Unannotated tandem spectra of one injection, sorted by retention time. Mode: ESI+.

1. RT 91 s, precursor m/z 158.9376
90.982: 8.5%
97.969: 7.0%
97.994: 44.6%
107.001: 68.3%
107.998: 9.0%
108.988: 7.4%
116.006: 100.0%
116.911: 9.7%
116.975: 9.1%
117.002: 24.7%
124.878: 7.7%
125.012: 13.7%
137.001: 8.2%
138.000: 12.9%
138.997: 8.5%
146.007: 34.7%
147.006: 8.3%
148.004: 8.0%

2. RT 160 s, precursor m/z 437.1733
101.945: 73.7%
151.963: 73.7%
158.926: 91.2%
158.952: 71.9%
162.986: 71.9%
228.088: 89.5%
229.970: 89.5%
260.971: 89.5%
278.023: 77.2%
294.119: 100.0%
302.144: 75.4%
303.297: 71.9%
321.784: 77.2%
351.193: 84.2%
352.196: 71.9%
380.115: 86.0%
415.260: 73.7%
435.196: 70.2%

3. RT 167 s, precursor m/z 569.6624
150.091: 84.7%
195.111: 34.7%
279.102: 37.5%
285.068: 32.9%
324.112: 33.5%
330.126: 51.7%
353.124: 53.4%
361.144: 37.5%
380.152: 53.4%
432.668: 37.5%
433.168: 42.6%
485.156: 35.2%
491.204: 100.0%
491.457: 35.2%
491.702: 70.5%
492.202: 46.6%
540.196: 33.5%
567.803: 34.7%

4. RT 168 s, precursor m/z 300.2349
133.100: 51.5%
140.142: 100.0%
162.022: 55.5%
171.129: 64.4%
173.130: 51.5%
176.008: 58.4%
207.010: 57.4%
209.151: 65.4%
223.094: 71.3%
225.942: 54.5%
239.087: 51.5%
255.122: 51.5%
257.245: 61.4%
261.068: 54.5%
263.737: 51.5%
264.232: 55.5%
272.123: 51.5%
293.034: 51.5%

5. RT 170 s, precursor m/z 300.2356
123.118: 64.6%
140.145: 67.1%
140.932: 62.2%
161.134: 57.3%
171.130: 59.8%
183.122: 62.2%
195.128: 58.6%
197.017: 65.9%
205.085: 63.4%
231.067: 62.2%
257.246: 100.0%
259.257: 59.8%
261.106: 61.0%
264.234: 63.4%
265.238: 73.2%
270.101: 63.4%
291.772: 62.2%
298.314: 62.2%

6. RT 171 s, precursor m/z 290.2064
84.964: 24.5%
121.103: 28.0%
135.077: 29.4%
140.109: 41.7%
147.124: 28.4%
150.097: 26.0%
158.105: 26.0%
159.120: 46.6%
177.132: 27.5%
199.151: 31.4%
224.201: 25.5%
229.161: 29.4%
238.088: 28.0%
241.125: 31.4%
243.209: 100.0%
261.219: 36.8%
274.224: 36.3%
288.076: 25.5%

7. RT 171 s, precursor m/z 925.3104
148.003: 12.0%
219.112: 11.1%
299.132: 11.1%
359.187: 12.7%
367.158: 12.2%
389.175: 26.0%
393.189: 11.3%
489.294: 11.3%
491.205: 12.9%
552.676: 12.7%
569.749: 12.2%
600.181: 13.3%
614.327: 12.9%
777.708: 11.6%
789.985: 12.4%
808.379: 14.9%
922.007: 100.0%
923.015: 19.8%

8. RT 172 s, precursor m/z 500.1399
86.956: 41.7%
112.075: 64.7%
150.092: 91.4%
151.092: 42.4%
252.105: 43.2%
257.092: 53.2%
308.128: 51.8%
317.116: 46.8%
335.122: 46.1%
336.086: 46.8%
353.121: 43.2%
401.105: 79.2%
440.992: 47.5%
455.208: 43.2%
491.207: 100.0%
491.700: 57.6%
498.182: 44.6%
498.260: 46.8%

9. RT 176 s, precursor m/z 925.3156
140.067: 10.2%
150.090: 18.1%
223.104: 30.5%
224.108: 9.5%
306.148: 21.9%
389.182: 18.8%
420.196: 12.6%
491.197: 16.5%
492.212: 7.7%
503.228: 9.8%
537.264: 8.7%
538.274: 9.7%
620.307: 8.5%
790.016: 7.7%
808.380: 7.7%
809.377: 11.3%
922.008: 100.0%
923.015: 19.6%

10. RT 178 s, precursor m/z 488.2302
84.953: 75.7%
126.031: 77.3%
140.105: 100.0%
143.086: 75.7%
170.100: 75.7%
174.096: 74.2%
188.997: 83.3%
208.081: 78.8%
277.107: 95.5%
398.676: 81.8%
408.321: 95.5%
422.163: 72.7%
427.215: 80.3%
433.096: 72.7%
448.548: 75.7%
449.328: 77.3%
476.285: 77.3%
483.240: 89.4%

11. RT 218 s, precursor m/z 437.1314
154.124: 68.7%
161.111: 70.2%
209.232: 65.7%
210.125: 68.7%
226.121: 77.6%
266.935: 77.6%
268.883: 67.2%
283.136: 71.7%
287.134: 100.0%
350.152: 65.7%
350.659: 70.2%
371.295: 83.6%
376.045: 68.7%
381.672: 71.7%
398.261: 77.6%
409.212: 97.0%
409.679: 89.6%
420.707: 71.7%

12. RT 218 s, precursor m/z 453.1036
105.066: 87.9%
198.090: 84.5%
232.894: 77.6%
315.702: 94.8%
326.290: 75.8%
344.889: 84.5%
346.891: 100.0%
354.863: 74.1%
375.162: 82.7%
377.153: 82.7%
387.964: 91.4%
399.155: 82.7%
402.238: 79.3%
404.144: 79.3%
434.239: 75.8%
434.287: 86.2%
440.917: 77.6%
450.381: 72.4%

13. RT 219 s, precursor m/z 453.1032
172.079: 77.2%
178.895: 73.7%
186.104: 98.3%
192.938: 84.2%
253.092: 70.2%
277.118: 75.5%
284.067: 77.2%
289.912: 98.3%
295.157: 86.0%
298.874: 72.0%
336.125: 100.0%
338.299: 86.0%
351.834: 80.7%
384.032: 86.0%
391.208: 73.7%
403.680: 72.0%
421.009: 86.0%
434.888: 94.7%

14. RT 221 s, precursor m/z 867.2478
438.197: 1.2%
453.166: 100.0%
454.122: 1.3%
454.169: 28.3%
455.164: 11.1%
456.164: 3.5%
457.166: 1.2%
482.206: 1.3%

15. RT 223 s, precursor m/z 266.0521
119.086: 12.2%
135.080: 24.4%
140.052: 10.8%
141.021: 15.8%
169.052: 17.4%
176.183: 11.5%
177.072: 11.7%
180.049: 11.8%
199.054: 36.5%
200.059: 11.3%
208.059: 31.5%
210.062: 12.4%
214.073: 11.1%
227.083: 52.9%
236.086: 100.0%
237.107: 11.5%
245.095: 46.2%
254.098: 24.2%

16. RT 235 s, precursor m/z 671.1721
102.057: 9.5%
123.012: 13.1%
158.964: 7.5%
209.964: 8.1%
216.920: 8.4%
280.227: 8.6%
416.843: 13.1%
437.193: 100.0%
438.202: 11.9%
439.197: 8.8%
441.198: 9.3%
447.704: 9.8%
526.024: 8.6%
562.510: 9.8%
584.115: 8.4%
584.261: 8.6%
593.236: 10.5%
616.242: 7.5%

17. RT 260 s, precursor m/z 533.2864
147.076: 65.7%
249.109: 77.6%
261.111: 64.2%
301.852: 76.1%
331.963: 67.2%
361.172: 73.1%
369.268: 79.1%
444.291: 83.6%
448.217: 100.0%
453.723: 67.2%
455.182: 79.1%
456.133: 77.6%
460.179: 76.1%
491.593: 65.7%
491.694: 58.2%
504.225: 74.6%
515.777: 61.2%
533.291: 67.2%

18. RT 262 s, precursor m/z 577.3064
106.950: 64.0%
226.951: 68.7%
233.045: 68.7%
259.922: 76.5%
289.931: 84.3%
295.190: 76.5%
388.846: 64.0%
407.196: 62.5%
414.266: 64.0%
426.154: 78.1%
439.276: 81.2%
464.822: 89.0%
494.858: 78.1%
508.761: 71.8%
514.901: 100.0%
528.371: 65.6%
545.508: 65.6%
574.779: 64.0%

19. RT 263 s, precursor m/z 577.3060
278.228: 73.8%
283.275: 64.0%
286.857: 85.3%
303.916: 64.0%
309.895: 68.9%
327.195: 64.0%
429.955: 98.4%
430.343: 88.6%
439.936: 86.9%
458.861: 70.5%
489.126: 72.1%
497.496: 100.0%
500.951: 67.2%
503.334: 67.2%
554.525: 77.1%
559.653: 67.2%
574.360: 65.6%
575.505: 68.9%

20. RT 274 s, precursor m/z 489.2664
122.057: 39.2%
139.070: 43.1%
261.117: 47.0%
288.920: 66.6%
340.883: 41.2%
343.655: 42.2%
356.976: 41.2%
360.820: 50.0%
365.154: 51.9%
407.146: 64.7%
408.112: 41.2%
415.932: 47.0%
419.168: 46.1%
424.184: 53.9%
448.204: 45.1%
450.223: 100.0%
467.219: 41.2%
475.318: 42.2%

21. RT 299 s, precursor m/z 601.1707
270.982: 100.0%
274.913: 28.6%
289.997: 27.2%
292.153: 28.6%
303.196: 26.5%
311.203: 34.0%
313.274: 32.0%
341.862: 29.9%
343.029: 34.7%
346.984: 39.4%
348.197: 28.6%
371.149: 28.6%
506.862: 29.9%
513.292: 32.0%
535.389: 29.9%
557.971: 27.2%
560.130: 29.9%
587.218: 30.6%

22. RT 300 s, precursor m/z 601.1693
135.055: 100.0%
178.843: 59.0%
286.915: 57.7%
311.165: 53.8%
328.883: 61.5%
343.026: 52.6%
353.179: 56.4%
474.683: 61.5%
504.794: 52.6%
504.861: 70.5%
529.233: 53.8%
548.149: 50.0%
563.234: 53.8%
568.127: 60.2%
576.037: 56.4%
586.991: 55.1%
598.362: 53.8%
599.245: 60.2%

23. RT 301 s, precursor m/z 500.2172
135.055: 46.9%
140.146: 52.1%
179.966: 55.1%
192.954: 58.2%
232.129: 56.1%
235.125: 45.9%
248.143: 51.0%
271.168: 50.0%
273.006: 58.2%
273.144: 53.1%
385.316: 45.9%
398.111: 52.1%
425.106: 53.1%
433.736: 52.1%
489.819: 49.0%
497.482: 100.0%
497.809: 52.1%
498.470: 53.1%

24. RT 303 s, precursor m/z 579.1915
137.046: 17.3%
276.092: 16.9%
351.185: 15.7%
353.266: 100.0%
354.264: 18.2%
365.361: 14.7%
383.194: 15.3%
446.880: 15.3%
451.781: 15.7%
523.236: 14.7%
530.997: 16.0%
544.320: 15.7%
544.828: 17.3%
550.070: 14.7%
561.264: 15.3%
562.256: 14.7%
565.976: 14.7%
577.399: 21.1%

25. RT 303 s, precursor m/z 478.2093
133.090: 42.2%
146.017: 52.2%
165.089: 50.0%
192.943: 45.6%
226.118: 56.7%
260.196: 45.6%
375.698: 53.3%
381.191: 43.3%
404.713: 46.7%
408.214: 47.8%
408.424: 48.9%
435.176: 66.7%
455.107: 65.6%
464.310: 53.3%
467.299: 62.2%
475.278: 43.3%
475.795: 100.0%
476.271: 54.4%

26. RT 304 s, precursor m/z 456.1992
133.088: 67.3%
155.103: 46.3%
161.131: 100.0%
165.090: 75.8%
177.112: 81.0%
191.872: 49.5%
209.122: 54.7%
221.136: 49.5%
250.165: 50.5%
265.153: 47.4%
306.163: 77.9%
341.252: 65.3%
389.212: 54.7%
389.717: 58.9%
412.128: 58.9%
445.281: 48.4%
454.233: 52.6%
454.327: 50.5%

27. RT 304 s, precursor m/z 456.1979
133.084: 62.0%
147.084: 53.3%
165.093: 90.2%
178.115: 54.4%
209.117: 53.3%
221.141: 100.0%
237.140: 51.1%
243.156: 68.5%
277.226: 53.3%
290.923: 55.5%
311.208: 57.6%
317.920: 56.5%
328.707: 52.2%
348.725: 77.2%
427.181: 71.8%
453.259: 75.0%
454.259: 51.1%
454.293: 65.2%

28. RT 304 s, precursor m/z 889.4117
99.985: 60.8%
107.051: 53.2%
142.101: 46.7%
177.110: 47.8%
226.954: 100.0%
234.080: 46.7%
249.040: 47.8%
317.168: 51.1%
360.887: 46.7%
494.839: 61.9%
646.891: 47.8%
756.910: 54.3%
759.299: 43.5%
796.906: 58.7%
815.306: 55.4%
835.848: 41.3%
873.089: 42.4%
885.608: 79.3%

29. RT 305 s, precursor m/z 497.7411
164.934: 84.6%
200.101: 90.7%
233.916: 95.3%
243.153: 83.1%
245.096: 75.4%
304.702: 81.5%
309.668: 80.0%
326.711: 78.5%
377.954: 73.8%
400.039: 100.0%
401.394: 100.0%
416.186: 76.9%
419.725: 86.1%
430.771: 73.8%
433.232: 73.8%
434.230: 75.4%
458.685: 84.6%
495.242: 100.0%

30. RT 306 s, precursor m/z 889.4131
147.000: 53.5%
158.964: 59.2%
177.113: 71.9%
247.132: 54.9%
277.211: 56.3%
288.928: 57.8%
361.178: 78.9%
479.238: 56.3%
555.114: 62.0%
652.734: 59.2%
723.398: 62.0%
771.404: 53.5%
773.334: 57.8%
827.637: 59.2%
830.226: 73.3%
885.599: 100.0%
885.983: 62.0%
886.608: 63.4%

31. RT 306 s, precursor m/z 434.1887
112.997: 48.3%
133.086: 81.3%
156.032: 100.0%
169.092: 61.5%
199.128: 58.2%
221.140: 49.5%
226.948: 49.5%
259.203: 52.7%
264.134: 50.5%
271.159: 48.3%
318.175: 56.0%
333.886: 49.5%
346.177: 56.0%
350.876: 65.9%
419.216: 49.5%
431.248: 58.2%
431.748: 60.4%
432.247: 81.3%

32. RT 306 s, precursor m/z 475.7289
102.067: 55.7%
133.095: 57.7%
146.097: 58.6%
177.114: 68.3%
188.099: 53.8%
199.126: 80.7%
209.125: 56.7%
210.125: 54.8%
211.886: 53.8%
221.140: 49.0%
265.137: 47.1%
284.132: 45.2%
327.190: 52.8%
359.200: 55.7%
386.685: 66.3%
410.178: 46.2%
411.741: 100.0%
467.297: 49.0%

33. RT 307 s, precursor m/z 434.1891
121.069: 25.4%
166.093: 24.2%
177.113: 27.1%
181.083: 22.5%
188.915: 22.9%
191.148: 25.0%
199.126: 32.9%
209.111: 21.7%
307.166: 22.1%
326.265: 32.1%
327.297: 22.1%
366.968: 23.3%
376.694: 27.5%
387.002: 22.1%
427.835: 23.7%
431.246: 43.7%
431.750: 100.0%
432.238: 26.2%

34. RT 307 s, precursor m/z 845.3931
133.088: 82.0%
135.002: 75.4%
135.058: 77.0%
155.076: 82.0%
313.166: 78.7%
363.260: 73.8%
452.226: 80.3%
494.282: 80.3%
556.812: 80.3%
588.685: 95.1%
660.228: 88.5%
732.896: 73.8%
785.221: 77.0%
788.530: 91.8%
788.972: 86.9%
831.229: 73.8%
841.565: 100.0%
841.646: 77.0%

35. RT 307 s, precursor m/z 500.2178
123.873: 52.6%
350.880: 58.7%
353.183: 45.3%
397.048: 45.3%
420.365: 52.6%
423.426: 58.7%
433.238: 100.0%
444.226: 75.2%
450.518: 50.5%
464.254: 75.2%
476.132: 55.7%
489.298: 54.6%
489.806: 58.7%
490.282: 44.3%
492.787: 67.0%
497.788: 57.7%
498.271: 49.5%
500.218: 93.8%

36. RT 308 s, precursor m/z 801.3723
135.004: 53.7%
215.072: 65.7%
283.967: 76.1%
314.138: 64.2%
348.985: 59.7%
360.229: 61.2%
444.801: 53.7%
537.063: 53.7%
551.318: 53.7%
638.552: 53.7%
670.761: 86.5%
697.306: 64.2%
737.763: 68.6%
750.181: 64.2%
798.393: 53.7%
798.532: 100.0%
799.301: 71.6%
799.503: 80.6%

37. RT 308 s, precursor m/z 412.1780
70.996: 27.7%
93.072: 29.5%
102.067: 27.1%
133.086: 29.5%
146.094: 33.1%
177.108: 26.5%
253.177: 27.1%
265.173: 43.4%
333.900: 36.8%
334.915: 28.3%
343.229: 25.9%
344.062: 25.9%
359.169: 31.3%
366.248: 26.5%
371.161: 31.3%
390.140: 31.9%
409.235: 100.0%
409.731: 27.7%

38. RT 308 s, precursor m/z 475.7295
133.088: 36.0%
155.101: 40.7%
165.095: 33.3%
221.143: 41.3%
233.128: 39.3%
251.107: 37.3%
254.140: 34.0%
276.154: 35.3%
372.850: 40.0%
411.232: 84.0%
411.728: 36.0%
414.781: 42.0%
428.196: 54.0%
442.433: 32.7%
453.267: 36.0%
463.898: 37.3%
467.791: 100.0%
473.847: 44.7%

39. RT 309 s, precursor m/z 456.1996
112.073: 23.0%
121.065: 50.0%
149.092: 33.7%
177.109: 30.2%
204.111: 23.8%
213.112: 22.6%
221.139: 30.5%
244.128: 23.0%
326.204: 25.4%
389.215: 78.6%
389.716: 57.1%
435.220: 28.6%
445.779: 36.5%
446.285: 32.5%
453.262: 89.3%
453.763: 100.0%
454.289: 56.4%
456.206: 26.2%

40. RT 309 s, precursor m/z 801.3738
141.056: 67.7%
190.933: 46.2%
226.951: 41.9%
236.822: 44.1%
273.098: 63.4%
288.157: 43.0%
321.192: 41.9%
456.323: 44.1%
594.488: 43.0%
612.870: 50.5%
641.759: 39.8%
690.744: 54.9%
783.432: 49.5%
787.123: 45.2%
796.552: 46.2%
797.541: 100.0%
798.540: 87.1%
799.542: 40.9%

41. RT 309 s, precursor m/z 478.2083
177.118: 30.6%
188.104: 24.3%
210.131: 29.6%
254.140: 26.7%
326.215: 25.2%
353.219: 24.8%
367.281: 26.7%
394.902: 27.2%
413.245: 28.1%
419.236: 25.2%
452.243: 25.2%
455.133: 25.2%
467.289: 100.0%
467.805: 32.0%
468.292: 36.4%
475.271: 25.2%
475.773: 90.3%
475.800: 54.9%

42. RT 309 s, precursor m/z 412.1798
132.004: 23.5%
133.085: 38.9%
164.819: 24.9%
190.126: 29.0%
199.125: 23.5%
209.117: 23.1%
301.218: 23.1%
312.877: 25.8%
331.222: 24.4%
366.069: 24.0%
372.228: 20.4%
373.196: 26.7%
379.116: 25.3%
380.081: 20.4%
401.250: 22.2%
409.238: 88.2%
409.746: 100.0%
410.242: 26.7%

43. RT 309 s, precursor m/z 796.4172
103.058: 31.9%
133.088: 60.1%
135.007: 23.4%
178.115: 23.4%
233.189: 100.0%
234.198: 30.3%
243.877: 23.9%
277.216: 36.7%
313.282: 26.6%
389.900: 23.4%
505.949: 23.4%
523.441: 29.8%
529.060: 25.0%
565.357: 24.5%
580.354: 23.4%
665.813: 23.4%
692.889: 27.7%
780.529: 23.4%

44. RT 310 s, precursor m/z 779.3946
133.088: 100.0%
175.095: 50.0%
177.110: 38.8%
219.122: 37.8%
233.189: 46.4%
256.168: 26.5%
275.233: 30.1%
277.215: 32.1%
277.262: 28.1%
343.225: 28.1%
365.271: 41.8%
497.350: 26.0%
581.812: 28.1%
663.925: 26.5%
670.390: 27.0%
701.511: 31.1%
713.441: 33.2%
775.433: 62.3%

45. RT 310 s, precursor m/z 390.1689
121.069: 30.8%
131.089: 26.5%
133.090: 34.1%
150.026: 24.9%
176.795: 29.2%
177.113: 22.7%
209.111: 24.3%
221.134: 22.7%
271.155: 46.5%
332.008: 24.9%
334.202: 27.6%
336.903: 22.7%
346.903: 22.7%
365.208: 33.5%
382.362: 26.5%
387.222: 87.6%
387.721: 100.0%
388.212: 23.8%

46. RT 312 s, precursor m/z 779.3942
131.070: 45.1%
133.087: 93.9%
147.083: 37.6%
165.095: 32.4%
167.108: 48.8%
177.112: 48.4%
219.123: 54.5%
233.187: 65.8%
234.188: 39.5%
265.165: 36.2%
277.214: 100.0%
278.217: 37.1%
397.233: 32.4%
407.194: 32.9%
486.293: 39.0%
667.396: 43.2%
713.448: 52.6%
714.446: 48.8%

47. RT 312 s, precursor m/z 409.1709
145.023: 27.4%
146.063: 28.5%
165.088: 46.1%
166.099: 27.4%
174.073: 35.7%
177.106: 38.3%
188.098: 45.6%
218.095: 26.4%
225.027: 30.0%
255.147: 26.9%
331.173: 45.1%
345.193: 44.0%
348.212: 28.0%
356.951: 31.6%
371.166: 32.6%
384.403: 27.4%
387.218: 52.3%
407.184: 100.0%

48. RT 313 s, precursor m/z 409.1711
121.064: 45.4%
160.059: 31.5%
166.099: 23.2%
183.108: 22.7%
210.119: 24.5%
218.105: 25.5%
221.151: 27.8%
227.127: 27.3%
243.162: 22.7%
279.154: 40.8%
287.130: 25.0%
295.892: 23.2%
349.200: 23.6%
387.226: 38.4%
388.220: 24.1%
389.220: 22.7%
401.234: 25.0%
407.184: 100.0%

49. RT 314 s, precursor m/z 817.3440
172.034: 50.0%
213.048: 43.6%
262.110: 43.6%
272.106: 41.5%
331.907: 47.9%
335.265: 45.7%
530.773: 42.5%
573.409: 55.3%
660.534: 45.7%
690.826: 43.6%
711.432: 50.0%
740.992: 45.7%
773.431: 86.2%
774.441: 100.0%
775.431: 63.8%
779.509: 42.5%
786.642: 57.5%
802.515: 48.9%

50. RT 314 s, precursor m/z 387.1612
133.066: 73.5%
145.047: 51.0%
147.079: 81.6%
155.101: 56.1%
175.080: 53.1%
177.110: 88.8%
183.077: 53.1%
189.046: 78.6%
199.128: 52.0%
205.156: 63.3%
248.108: 58.2%
252.133: 53.1%
277.099: 57.1%
299.105: 61.2%
331.660: 54.1%
365.205: 100.0%
365.707: 52.0%
384.173: 56.1%

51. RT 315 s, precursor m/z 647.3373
133.087: 70.5%
147.080: 52.9%
163.111: 54.1%
165.090: 38.9%
177.114: 100.0%
193.124: 33.2%
221.139: 35.2%
233.191: 85.6%
253.144: 36.5%
277.215: 90.9%
299.184: 28.7%
309.187: 40.6%
321.244: 49.6%
365.265: 29.5%
385.226: 30.3%
535.304: 71.3%
559.375: 31.6%
603.410: 29.1%

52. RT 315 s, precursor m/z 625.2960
90.067: 69.0%
177.110: 64.8%
215.089: 73.2%
232.096: 76.0%
257.131: 78.9%
258.153: 70.4%
283.273: 66.2%
287.146: 67.6%
316.006: 74.6%
350.726: 70.4%
375.192: 98.6%
393.700: 74.6%
494.701: 76.0%
503.847: 71.8%
586.315: 80.2%
597.344: 64.8%
605.189: 87.3%
622.441: 100.0%

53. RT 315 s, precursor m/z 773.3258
109.124: 38.0%
133.087: 29.6%
213.135: 29.6%
238.128: 35.9%
347.158: 35.2%
406.941: 29.6%
430.906: 30.3%
441.282: 42.3%
516.345: 28.9%
578.169: 31.7%
595.230: 30.3%
650.782: 29.6%
666.274: 31.7%
688.814: 31.7%
723.349: 33.8%
729.411: 100.0%
771.428: 28.9%
771.486: 33.8%

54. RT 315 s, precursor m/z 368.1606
155.068: 11.9%
236.097: 10.5%
238.106: 11.7%
242.115: 11.5%
252.127: 12.5%
265.166: 9.7%
278.999: 10.5%
282.905: 9.9%
283.109: 12.3%
287.151: 10.3%
327.201: 15.5%
327.307: 12.1%
343.715: 10.5%
344.690: 11.3%
351.137: 11.5%
365.211: 61.2%
365.710: 100.0%
366.210: 67.2%

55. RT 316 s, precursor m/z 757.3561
753.513: 100.0%

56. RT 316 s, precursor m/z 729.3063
157.100: 67.1%
232.934: 69.9%
277.095: 60.3%
301.176: 60.3%
319.226: 63.0%
362.950: 61.7%
387.714: 58.9%
391.075: 58.9%
403.781: 72.6%
413.260: 58.9%
479.699: 85.0%
537.210: 60.3%
549.259: 68.5%
567.262: 100.0%
573.504: 71.3%
641.360: 80.8%
647.969: 61.7%
686.389: 61.7%

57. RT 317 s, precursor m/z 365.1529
127.040: 67.6%
132.027: 56.2%
138.043: 100.0%
154.059: 62.8%
161.063: 79.0%
215.087: 50.5%
226.956: 49.5%
233.069: 44.8%
237.088: 58.1%
248.115: 52.4%
265.169: 58.1%
277.102: 49.5%
277.151: 50.5%
284.128: 52.4%
289.121: 60.0%
310.106: 52.4%
344.114: 49.5%
362.192: 54.3%

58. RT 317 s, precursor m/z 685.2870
133.083: 27.7%
277.101: 29.1%
280.030: 31.9%
283.079: 29.8%
343.188: 53.9%
365.215: 85.8%
409.192: 28.4%
444.452: 32.6%
452.094: 38.3%
462.866: 29.8%
477.748: 33.3%
516.675: 34.8%
563.149: 29.1%
563.938: 27.7%
581.849: 36.2%
601.280: 36.9%
641.355: 100.0%
642.352: 36.9%

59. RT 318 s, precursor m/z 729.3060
167.105: 36.5%
193.142: 32.5%
215.063: 34.9%
246.084: 34.1%
303.106: 36.5%
313.278: 46.0%
320.183: 36.5%
419.227: 38.9%
483.257: 34.9%
543.315: 34.1%
559.105: 47.6%
598.331: 34.1%
631.716: 36.5%
642.373: 34.1%
644.827: 37.3%
672.421: 43.7%
685.382: 100.0%
686.384: 64.3%

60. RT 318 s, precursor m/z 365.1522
91.055: 59.7%
161.065: 56.1%
163.142: 45.6%
183.089: 52.6%
192.081: 53.5%
215.098: 47.4%
233.068: 100.0%
234.080: 48.2%
249.118: 50.0%
251.120: 52.6%
258.146: 45.6%
279.195: 45.6%
289.137: 49.1%
308.168: 50.9%
327.203: 67.5%
343.199: 60.5%
347.666: 65.7%
365.148: 68.4%

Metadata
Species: Cyanobacteria
Mass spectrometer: maXis
Preparation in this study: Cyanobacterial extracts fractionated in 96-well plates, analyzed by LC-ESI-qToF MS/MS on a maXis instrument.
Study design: A library of chromatographic fractions from cyanobacteria collections was profiled by LC-MS/MS for molecular networking and natural product discovery. Runs are plate-well fractions plus DMSO and solvent blanks; no treatment comparison is designed.
Sample: method: LC-ESI-qToF MS/MS, maXis
Dataset: Cyanobacteria
